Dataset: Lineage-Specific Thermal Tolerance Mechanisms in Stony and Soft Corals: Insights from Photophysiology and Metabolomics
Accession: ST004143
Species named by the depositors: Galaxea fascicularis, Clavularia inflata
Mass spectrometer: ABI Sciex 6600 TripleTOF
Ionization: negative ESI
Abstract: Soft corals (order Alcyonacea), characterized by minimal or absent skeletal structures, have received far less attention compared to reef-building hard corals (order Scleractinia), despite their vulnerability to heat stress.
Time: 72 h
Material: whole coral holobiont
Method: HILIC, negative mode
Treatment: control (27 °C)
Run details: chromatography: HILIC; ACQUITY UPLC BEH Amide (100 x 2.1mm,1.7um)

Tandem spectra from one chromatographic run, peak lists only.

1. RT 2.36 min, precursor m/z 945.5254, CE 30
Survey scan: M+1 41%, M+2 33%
mass	intensity
945.536	100.0
822.535	5.3
750.525	4.2
739.509	4.2
397.139	0.6

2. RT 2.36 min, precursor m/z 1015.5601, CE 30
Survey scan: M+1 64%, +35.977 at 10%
mass	intensity
699.361	100.0
397.130	30.8
955.556	21.9
681.365	17.0
955.513	10.5
945.537	10.5
653.304	8.7
832.552	8.2
415.143	8.1
301.219	6.9

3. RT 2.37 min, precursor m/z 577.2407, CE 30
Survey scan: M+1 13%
mass	intensity
550.313	100.0
462.310	56.1
462.292	28.1
550.360	12.2
299.043	10.5
532.313	8.0
462.341	7.5
152.996	4.3
253.099	3.5

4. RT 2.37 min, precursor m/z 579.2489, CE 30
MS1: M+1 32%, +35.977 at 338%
mass	intensity
491.332	100.0
552.325	51.3
464.314	40.8
462.311	12.5

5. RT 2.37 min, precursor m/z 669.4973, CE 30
mass	intensity
669.500	100.0
533.175	62.3
565.208	17.5
609.198	17.3
464.318	13.3
609.171	10.1
613.245	8.9
557.255	8.1
532.190	6.3
613.223	5.9

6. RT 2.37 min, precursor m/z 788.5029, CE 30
mass	intensity
714.508	100.0
738.506	43.6
728.563	29.8
788.496	12.4
585.500	7.1
744.620	6.7
253.218	6.2
251.201	5.4
714.559	5.2
480.315	4.3

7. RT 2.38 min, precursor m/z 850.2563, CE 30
mass	intensity
776.568	100.0
667.202	22.9
607.196	9.1
607.174	3.1
791.456	2.9
790.524	2.8
327.224	2.7
667.445	2.6
791.503	1.4
776.654	1.4

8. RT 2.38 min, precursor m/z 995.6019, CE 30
mass	intensity
935.570	100.0
812.570	61.3
935.533	57.9
397.149	37.7
738.512	32.7
61.989	30.5
677.405	26.9
959.578	26.7
995.613	21.7
681.355	20.2

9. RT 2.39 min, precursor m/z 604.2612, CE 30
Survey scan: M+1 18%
mass	intensity
61.990	100.0
253.089	41.0
577.370	28.1
489.327	15.5
254.098	14.9
393.176	9.3
307.193	8.2
78.959	6.2
158.080	5.9
577.351	5.6

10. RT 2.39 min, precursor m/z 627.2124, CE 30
mass	intensity
627.203	100.0
565.215	13.4
551.194	9.6
533.185	7.1
553.280	3.6
553.323	3.6
327.239	2.8
595.154	2.5
328.249	1.9
565.235	1.8

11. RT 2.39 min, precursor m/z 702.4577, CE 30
mass	intensity
628.417	100.0
409.312	33.4
253.218	23.6
628.353	14.3
365.328	14.2
583.349	8.3
218.107	6.7
281.244	3.8
59.014	2.6
141.015	2.0

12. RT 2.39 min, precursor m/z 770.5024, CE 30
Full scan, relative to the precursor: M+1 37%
mass	intensity
770.507	100.0
325.199	8.0
333.211	6.8
436.279	4.6
752.504	4.1
177.125	3.9
696.480	3.9
307.261	1.3

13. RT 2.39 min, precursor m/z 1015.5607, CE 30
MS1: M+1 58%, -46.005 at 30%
mass	intensity
699.367	100.0
955.549	50.1
397.135	25.9
653.317	14.5
681.343	11.2
832.588	10.7
301.215	10.5
671.325	7.6
379.129	5.9
415.141	5.4

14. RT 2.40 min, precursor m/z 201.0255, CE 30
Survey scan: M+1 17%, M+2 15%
mass	intensity
59.014	100.0
69.037	7.3

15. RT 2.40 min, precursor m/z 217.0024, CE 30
mass	intensity
59.015	100.0
156.982	11.3
173.014	4.4
157.122	3.3

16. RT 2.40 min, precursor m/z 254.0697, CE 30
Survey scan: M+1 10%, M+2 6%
mass	intensity
180.033	100.0
59.015	66.3
96.960	61.3
61.989	16.2

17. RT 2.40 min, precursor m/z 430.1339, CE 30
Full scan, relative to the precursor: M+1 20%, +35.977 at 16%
mass	intensity
112.039	100.0
97.029	45.0
125.024	22.2
65.998	21.6
89.023	15.0
119.034	8.1
220.066	4.1
79.018	3.7
137.023	3.1
81.032	2.9

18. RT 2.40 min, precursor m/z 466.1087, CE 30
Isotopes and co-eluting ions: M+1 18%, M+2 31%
mass	intensity
125.024	100.0
112.041	43.7
466.111	39.6
142.016	27.3
140.017	27.1
119.030	20.0
196.039	19.3
127.929	15.6
59.016	14.1
97.026	13.6

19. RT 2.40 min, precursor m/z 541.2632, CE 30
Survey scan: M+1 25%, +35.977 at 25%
mass	intensity
253.091	100.0
305.176	22.0
287.172	12.5
161.048	8.9
243.179	7.6
177.133	5.6
69.032	5.2
127.044	3.9
179.059	3.8
305.195	3.7

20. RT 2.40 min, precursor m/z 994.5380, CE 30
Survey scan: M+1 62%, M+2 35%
mass	intensity
994.536	100.0
934.569	14.7
61.988	10.1
991.377	4.0
682.357	4.0
957.562	2.9
397.145	2.4
701.367	2.2
676.375	2.2
658.346	2.2

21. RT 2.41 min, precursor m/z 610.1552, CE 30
mass	intensity
536.373	100.0
534.169	96.8
182.046	67.1
536.400	36.4
311.288	34.6
294.038	26.9
110.975	15.2
550.305	12.3
533.178	12.1
566.212	6.2

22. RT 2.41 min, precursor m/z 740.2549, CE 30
mass	intensity
666.451	100.0
557.271	95.8
627.223	64.7
537.493	59.9
482.980	40.6
555.290	34.8
690.484	29.1
321.244	26.4
556.281	26.1
555.259	26.1

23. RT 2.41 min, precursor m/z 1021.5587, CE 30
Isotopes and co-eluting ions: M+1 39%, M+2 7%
mass	intensity
1021.555	100.0
61.988	30.8
961.595	17.0
633.333	6.1
707.384	4.3
961.555	4.0
397.135	3.9
659.362	3.3
651.356	3.3
379.122	2.8

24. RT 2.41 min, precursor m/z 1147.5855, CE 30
mass	intensity
1147.602	100.0
1147.714	3.3
1147.516	2.5
1147.802	0.8

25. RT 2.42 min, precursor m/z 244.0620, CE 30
mass	intensity
95.952	100.0
170.031	60.7
96.960	51.9
98.956	30.1
123.983	27.0
59.015	24.2
60.994	22.4
122.984	14.3
122.975	13.4
79.955	12.2

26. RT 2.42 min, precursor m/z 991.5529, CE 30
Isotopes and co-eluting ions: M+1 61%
mass	intensity
931.545	100.0
655.335	80.4
275.202	29.1
673.347	25.4
397.131	16.0
379.126	12.1
699.368	6.2
415.148	4.4
629.325	4.3
647.331	3.6

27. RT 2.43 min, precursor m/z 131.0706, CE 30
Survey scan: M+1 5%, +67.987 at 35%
mass	intensity
85.067	100.0

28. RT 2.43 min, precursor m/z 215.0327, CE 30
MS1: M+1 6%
mass	intensity
59.012	100.0
136.914	95.2
61.988	25.6
57.033	12.3

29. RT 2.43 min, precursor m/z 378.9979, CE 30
mass	intensity
181.087	100.0
196.060	62.5
135.085	34.5
59.016	34.3

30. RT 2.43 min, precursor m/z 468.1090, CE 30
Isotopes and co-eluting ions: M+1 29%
mass	intensity
125.025	100.0
112.037	70.1
97.029	39.2
358.119	37.6
198.043	37.3
212.047	28.9
430.130	27.5
161.047	25.2
148.039	24.2
65.999	21.5

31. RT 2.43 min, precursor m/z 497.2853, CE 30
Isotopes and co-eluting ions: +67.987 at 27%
mass	intensity
479.272	100.0
283.260	57.3
213.021	5.2

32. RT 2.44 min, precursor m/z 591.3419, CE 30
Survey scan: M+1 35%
mass	intensity
478.287	100.0
532.311	91.2
559.290	20.0
559.333	17.4
281.245	9.5
514.278	7.7
514.296	5.1
564.348	4.0
158.083	3.5
476.321	2.5

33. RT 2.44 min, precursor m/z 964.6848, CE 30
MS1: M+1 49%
mass	intensity
890.647	100.0
904.668	60.5
802.560	53.1
874.659	48.1
964.687	41.0
904.633	31.3
661.524	12.6
842.627	12.5
365.279	9.4
347.250	6.9

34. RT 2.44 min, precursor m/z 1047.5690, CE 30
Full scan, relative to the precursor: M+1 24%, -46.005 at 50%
mass	intensity
1047.564	100.0
987.594	5.2
987.555	4.6
61.988	4.0
727.381	2.0
141.016	1.7
61.992	1.4
1029.545	1.2
864.648	1.1

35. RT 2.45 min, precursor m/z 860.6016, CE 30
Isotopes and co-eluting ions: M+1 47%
mass	intensity
860.607	100.0
828.575	13.0
772.526	6.2
810.559	1.3
413.288	0.9
363.257	0.7
786.594	0.7
857.853	0.7
364.192	0.5
446.306	0.5

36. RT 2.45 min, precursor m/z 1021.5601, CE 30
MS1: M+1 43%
mass	intensity
1021.560	100.0
961.594	14.4
61.989	12.8
707.370	2.4
701.363	2.2
633.355	1.8
397.133	1.5
683.358	1.5
960.583	1.5
651.360	1.4

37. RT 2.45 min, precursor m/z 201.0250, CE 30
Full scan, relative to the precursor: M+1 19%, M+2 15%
mass	intensity
59.014	100.0
61.987	1.4

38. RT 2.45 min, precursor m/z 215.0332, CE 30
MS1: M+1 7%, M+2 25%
mass	intensity
112.023	100.0
136.911	73.7
59.013	28.2

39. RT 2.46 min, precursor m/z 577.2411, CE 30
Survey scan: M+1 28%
mass	intensity
462.302	100.0
550.317	97.6
462.281	11.4
550.389	8.3
462.375	7.6
259.173	7.6
394.250	7.0
253.090	5.6
490.297	5.2
532.295	2.7

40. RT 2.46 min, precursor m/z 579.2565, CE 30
mass	intensity
464.307	100.0
552.314	70.1
491.343	14.7
305.090	11.6

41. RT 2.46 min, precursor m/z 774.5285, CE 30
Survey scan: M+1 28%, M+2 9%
mass	intensity
774.532	100.0
325.207	4.3
466.350	4.2
700.460	4.0
293.174	2.2
662.188	1.7
756.529	1.2
724.575	1.2
249.185	1.0

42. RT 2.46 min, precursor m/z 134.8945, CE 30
mass	intensity
99.928	100.0
134.897	57.4

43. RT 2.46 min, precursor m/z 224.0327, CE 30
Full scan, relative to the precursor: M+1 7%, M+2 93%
mass	intensity
57.037	100.0
97.028	76.1
161.045	63.0
113.026	58.6
71.014	37.2
59.016	33.9
83.016	30.2
69.036	27.5
143.039	26.4

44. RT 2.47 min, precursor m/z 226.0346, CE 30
mass	intensity
41.999	100.0
94.068	99.8
92.048	98.7
59.014	79.0
97.026	67.5
161.054	43.5
115.040	36.8
102.021	34.6
94.062	33.3

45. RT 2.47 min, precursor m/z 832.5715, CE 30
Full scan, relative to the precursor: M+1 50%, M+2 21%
mass	intensity
832.574	100.0
800.546	18.2
744.479	7.5
782.526	1.4
363.251	1.3
780.586	1.2
436.280	0.7
413.290	0.7
418.268	0.7
364.189	0.7

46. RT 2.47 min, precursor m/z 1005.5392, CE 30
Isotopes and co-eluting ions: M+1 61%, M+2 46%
mass	intensity
1005.540	100.0
699.368	1.6
958.592	1.6
1002.334	1.3
379.127	1.2
673.346	0.8

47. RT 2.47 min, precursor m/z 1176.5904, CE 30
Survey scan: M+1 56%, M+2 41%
mass	intensity
993.539	100.0
218.025	23.2
1045.576	17.9
993.491	6.7
220.019	5.0
991.549	5.0
168.032	4.0
981.542	3.5
993.647	2.1
991.494	2.1

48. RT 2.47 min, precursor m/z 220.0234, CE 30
mass	intensity
96.962	100.0
168.035	71.5
170.032	22.8
79.959	21.4
98.957	11.0
109.971	2.9

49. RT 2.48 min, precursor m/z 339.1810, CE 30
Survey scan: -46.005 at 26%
mass	intensity
196.056	100.0
172.042	93.7
148.036	52.1
70.030	47.8

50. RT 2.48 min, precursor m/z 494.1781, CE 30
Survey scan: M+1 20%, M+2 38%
mass	intensity
436.278	100.0
458.210	85.0
440.196	66.0
315.142	65.6
345.161	25.4
329.152	24.8
311.127	19.3
228.078	12.4
61.988	11.9
458.195	11.7

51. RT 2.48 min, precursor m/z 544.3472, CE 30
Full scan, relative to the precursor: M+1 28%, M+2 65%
mass	intensity
494.361	100.0
168.039	1.8
492.353	1.2

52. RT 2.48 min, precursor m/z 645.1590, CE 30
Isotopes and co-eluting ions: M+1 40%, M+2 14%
mass	intensity
645.164	100.0
531.172	37.3
607.189	28.1
533.166	27.8
609.198	23.4
609.177	20.3
402.252	9.1
533.183	8.1
462.303	7.2
402.236	7.0

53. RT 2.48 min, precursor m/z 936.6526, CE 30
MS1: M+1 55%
mass	intensity
862.621	100.0
774.532	76.7
876.633	70.9
846.621	43.0
814.590	38.7
936.644	15.8
448.320	7.7
830.594	5.8
466.328	4.4
633.469	3.8

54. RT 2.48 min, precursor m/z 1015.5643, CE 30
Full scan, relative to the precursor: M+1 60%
mass	intensity
699.360	100.0
993.542	92.5
397.134	29.2
955.545	27.5
653.315	8.5
301.218	8.4
681.354	6.3
832.558	5.7
671.334	4.6
415.142	4.3

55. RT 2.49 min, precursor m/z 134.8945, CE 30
mass	intensity
99.927	100.0
134.896	49.5

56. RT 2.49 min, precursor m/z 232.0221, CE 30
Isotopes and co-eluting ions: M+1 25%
mass	intensity
180.031	100.0
96.960	53.8

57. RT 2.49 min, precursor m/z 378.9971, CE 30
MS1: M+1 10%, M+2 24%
mass	intensity
42.001	100.0
59.012	31.6

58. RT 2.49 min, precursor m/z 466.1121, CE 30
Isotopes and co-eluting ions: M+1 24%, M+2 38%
mass	intensity
125.025	100.0
97.029	46.6
179.056	24.4
112.040	24.2
305.088	17.7
358.115	16.7
89.024	12.6
119.035	7.9
161.041	7.9
167.034	6.7

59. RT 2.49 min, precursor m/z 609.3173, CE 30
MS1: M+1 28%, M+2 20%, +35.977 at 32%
mass	intensity
402.255	100.0
533.180	92.1
430.126	66.2
529.245	64.3
529.233	64.2
448.292	50.7
448.312	50.7
358.256	45.3
305.085	41.8
532.183	18.4

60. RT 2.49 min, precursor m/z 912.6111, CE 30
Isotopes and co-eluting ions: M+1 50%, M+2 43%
mass	intensity
862.618	100.0
912.610	64.1
828.610	12.7
830.598	4.6
743.506	3.4
830.571	3.1
846.641	2.6
774.531	2.3
743.535	2.3
853.521	1.5

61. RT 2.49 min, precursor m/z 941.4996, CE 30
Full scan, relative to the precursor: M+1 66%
mass	intensity
941.505	100.0
862.595	3.2
629.307	3.0
891.700	2.0
649.334	1.7
912.624	1.2
905.497	0.8
905.527	0.8
379.126	0.8
862.624	0.6

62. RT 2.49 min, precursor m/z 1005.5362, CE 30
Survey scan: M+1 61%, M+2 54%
mass	intensity
1005.538	100.0
993.552	75.0
957.574	1.1
397.127	0.9
656.328	0.9
990.369	0.8
397.143	0.8
969.571	0.8
655.325	0.8

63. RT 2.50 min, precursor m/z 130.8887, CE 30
mass	intensity
59.014	100.0

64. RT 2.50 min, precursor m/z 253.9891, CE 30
mass	intensity
180.033	100.0
96.960	94.7
175.004	73.1
59.015	51.7
147.016	35.0
138.985	34.0
139.049	31.2
61.990	28.4
139.061	11.3
82.035	8.7

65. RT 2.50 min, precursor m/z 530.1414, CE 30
mass	intensity
480.316	100.0
148.008	99.9
255.232	98.9
244.081	37.3
494.232	26.6
367.200	16.7
120.013	7.1
70.028	5.5
494.246	4.8

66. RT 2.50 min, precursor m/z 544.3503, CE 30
mass	intensity
494.362	100.0
492.358	1.4

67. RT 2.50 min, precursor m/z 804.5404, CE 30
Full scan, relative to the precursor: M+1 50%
mass	intensity
804.542	100.0
772.515	14.0
752.570	10.1
716.455	8.9
730.574	6.7
754.574	6.6
730.595	4.1
335.222	2.3
418.252	1.6
730.553	1.4

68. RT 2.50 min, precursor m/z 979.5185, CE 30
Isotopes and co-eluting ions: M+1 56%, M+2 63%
mass	intensity
979.528	100.0
976.405	2.0
943.549	1.5
667.322	0.8
804.524	0.5

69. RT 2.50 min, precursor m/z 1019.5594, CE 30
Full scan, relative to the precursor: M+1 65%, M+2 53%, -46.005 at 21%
mass	intensity
1019.558	100.0
959.570	7.3
301.216	1.5
397.138	1.5
657.342	1.1
682.354	1.0
681.355	1.0
675.351	0.8
656.339	0.8
979.526	0.7

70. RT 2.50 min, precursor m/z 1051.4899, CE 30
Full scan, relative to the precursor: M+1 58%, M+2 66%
mass	intensity
1019.557	100.0
1015.507	38.2
92.928	33.8
959.599	17.6
1019.650	12.1
94.924	8.0
656.329	4.9

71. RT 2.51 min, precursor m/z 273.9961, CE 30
mass	intensity
175.003	100.0
138.053	35.8
152.036	34.4
147.016	25.7
141.015	25.2
95.010	15.5
92.015	12.7
113.023	11.3
94.031	10.3
81.034	9.6

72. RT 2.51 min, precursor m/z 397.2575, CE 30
mass	intensity
181.087	100.0
59.016	92.8
89.027	78.9
173.081	73.3
101.023	18.7

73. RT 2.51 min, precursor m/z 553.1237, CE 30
mass	intensity
300.066	100.0
286.050	45.1
442.086	41.1
428.083	29.4
155.064	21.0
286.070	18.0
256.075	15.6
442.102	14.9
141.021	14.8
248.057	14.0

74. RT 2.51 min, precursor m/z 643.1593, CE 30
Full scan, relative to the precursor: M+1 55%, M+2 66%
mass	intensity
531.168	100.0
643.161	84.5
607.185	54.4
563.195	10.3
503.179	3.2
535.195	2.8
575.159	2.3
505.188	2.0
563.267	1.4
549.184	1.2

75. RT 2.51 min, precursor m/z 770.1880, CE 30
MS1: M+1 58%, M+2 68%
mass	intensity
734.205	100.0
690.216	34.0
563.151	14.3
607.195	4.5
161.964	4.2
658.143	3.7
531.200	3.4
770.198	3.0
658.114	2.8
658.155	2.8

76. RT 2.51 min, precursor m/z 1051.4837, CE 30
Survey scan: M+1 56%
mass	intensity
92.927	100.0
1015.496	30.8
1015.529	24.6
979.509	24.2
94.925	15.0
979.558	9.1
1015.567	6.1
94.982	2.8

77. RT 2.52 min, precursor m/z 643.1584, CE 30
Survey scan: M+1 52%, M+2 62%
mass	intensity
531.170	100.0
643.161	86.0
607.184	62.3
563.191	8.6
503.169	3.5
535.196	2.2
575.163	1.8
549.178	1.3

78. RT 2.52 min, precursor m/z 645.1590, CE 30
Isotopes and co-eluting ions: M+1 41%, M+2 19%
mass	intensity
645.163	100.0
531.170	54.9
533.168	46.2
607.185	26.8
609.185	22.6
563.188	6.5
565.191	4.4
577.161	2.3
537.208	1.8
505.181	1.7

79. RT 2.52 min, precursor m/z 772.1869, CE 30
mass	intensity
736.218	100.0
660.161	43.0
645.157	40.5
692.221	34.4
734.228	28.8
565.160	24.3
734.200	19.9
607.190	18.1
722.525	16.5
772.177	13.6

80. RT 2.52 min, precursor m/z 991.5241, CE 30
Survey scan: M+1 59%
mass	intensity
991.527	100.0
931.547	1.9
699.362	1.7
655.336	1.7
397.135	1.2
673.336	0.9
275.201	0.6
955.546	0.5

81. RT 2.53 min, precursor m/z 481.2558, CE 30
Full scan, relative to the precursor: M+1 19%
mass	intensity
245.042	100.0
253.215	74.4
481.250	52.1
255.236	34.4
152.991	16.0
284.269	9.7
422.978	8.9
171.002	7.5
283.259	2.4

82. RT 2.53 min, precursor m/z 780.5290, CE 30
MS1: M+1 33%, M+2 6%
mass	intensity
780.535	100.0
730.577	40.6
735.521	31.2
753.519	29.9
645.169	19.5
735.479	5.6
281.260	4.9
762.475	4.9
753.485	4.9
728.454	4.8

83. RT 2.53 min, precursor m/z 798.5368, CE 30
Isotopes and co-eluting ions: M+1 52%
mass	intensity
771.529	100.0
798.537	43.9
683.521	14.9
683.493	3.7
683.616	1.7

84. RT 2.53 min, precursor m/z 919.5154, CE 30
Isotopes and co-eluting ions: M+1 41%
mass	intensity
919.522	100.0
771.528	2.3
798.559	1.6

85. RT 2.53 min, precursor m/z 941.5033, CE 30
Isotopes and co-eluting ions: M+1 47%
mass	intensity
941.506	100.0
649.335	1.4
919.512	1.2
397.133	1.0
673.362	0.9
905.525	0.6
655.316	0.5

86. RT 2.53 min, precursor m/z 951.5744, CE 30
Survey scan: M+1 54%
mass	intensity
951.580	100.0
941.499	2.8
915.612	1.1

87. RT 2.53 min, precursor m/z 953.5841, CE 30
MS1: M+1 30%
mass	intensity
953.590	100.0
951.594	2.6
113.028	0.7

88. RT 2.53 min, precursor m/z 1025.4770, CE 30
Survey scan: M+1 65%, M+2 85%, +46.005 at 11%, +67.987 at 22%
mass	intensity
967.525	100.0
931.558	3.3
989.516	1.9
92.929	1.6
967.898	1.3

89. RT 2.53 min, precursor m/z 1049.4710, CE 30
mass	intensity
92.928	100.0
1013.512	61.9
989.478	54.4
1025.524	41.5
1013.480	41.3
1013.451	27.5

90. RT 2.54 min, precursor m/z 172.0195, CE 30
mass	intensity
134.047	100.0
107.036	14.5
92.025	3.2

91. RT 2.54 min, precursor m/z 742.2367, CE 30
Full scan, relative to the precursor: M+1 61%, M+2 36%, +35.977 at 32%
mass	intensity
134.048	100.0
531.165	48.5
607.192	43.4
607.164	23.5
692.454	14.8
535.218	5.2
742.236	4.6
575.163	4.0
559.295	4.0
630.212	2.8

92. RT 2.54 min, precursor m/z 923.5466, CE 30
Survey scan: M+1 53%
mass	intensity
923.547	100.0
887.579	3.6
887.537	1.6
633.343	0.8
633.362	0.8
253.214	0.7

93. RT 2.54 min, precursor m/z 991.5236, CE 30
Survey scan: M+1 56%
mass	intensity
991.525	100.0
931.546	3.8
655.334	2.7
699.360	1.9
397.135	1.9
673.344	1.3
275.200	1.2
379.123	0.7

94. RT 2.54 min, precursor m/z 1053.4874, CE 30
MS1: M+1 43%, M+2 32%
mass	intensity
94.925	100.0
1017.529	50.7
1017.484	47.0
1015.494	33.8
92.928	17.0
108.902	3.7

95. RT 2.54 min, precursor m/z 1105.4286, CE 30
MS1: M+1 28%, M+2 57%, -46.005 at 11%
mass	intensity
146.868	100.0
970.537	27.5
1069.454	21.6
1067.467	21.6
144.864	17.2
148.863	13.5
172.018	8.7

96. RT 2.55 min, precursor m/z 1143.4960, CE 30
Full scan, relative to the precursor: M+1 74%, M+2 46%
mass	intensity
1143.503	100.0
535.312	10.8
1107.437	10.8

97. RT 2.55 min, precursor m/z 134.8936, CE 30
mass	intensity
108.040	100.0
93.027	33.9
107.036	24.9
99.927	24.1
66.018	17.8
65.015	7.9
92.024	7.7
106.032	3.7
97.935	3.5
68.028	1.5

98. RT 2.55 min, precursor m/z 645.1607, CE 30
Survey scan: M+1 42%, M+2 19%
mass	intensity
645.162	100.0
533.170	60.5
531.166	53.3
609.188	31.7
607.178	28.4
563.192	5.3
565.193	2.8
505.175	2.3
575.155	2.1
537.202	1.4

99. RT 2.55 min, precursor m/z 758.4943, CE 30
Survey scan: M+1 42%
mass	intensity
758.503	100.0
645.144	1.8
708.479	1.8
531.153	1.5
645.167	1.3
565.189	1.1
311.176	0.9
311.193	0.8
533.160	0.8
144.874	0.7

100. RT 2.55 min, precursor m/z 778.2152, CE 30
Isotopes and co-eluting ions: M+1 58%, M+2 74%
mass	intensity
643.158	100.0
607.179	13.7
742.261	4.1
742.248	3.3
628.218	3.0
134.047	2.9
666.195	2.6
666.175	2.1
746.245	1.6
531.167	1.6
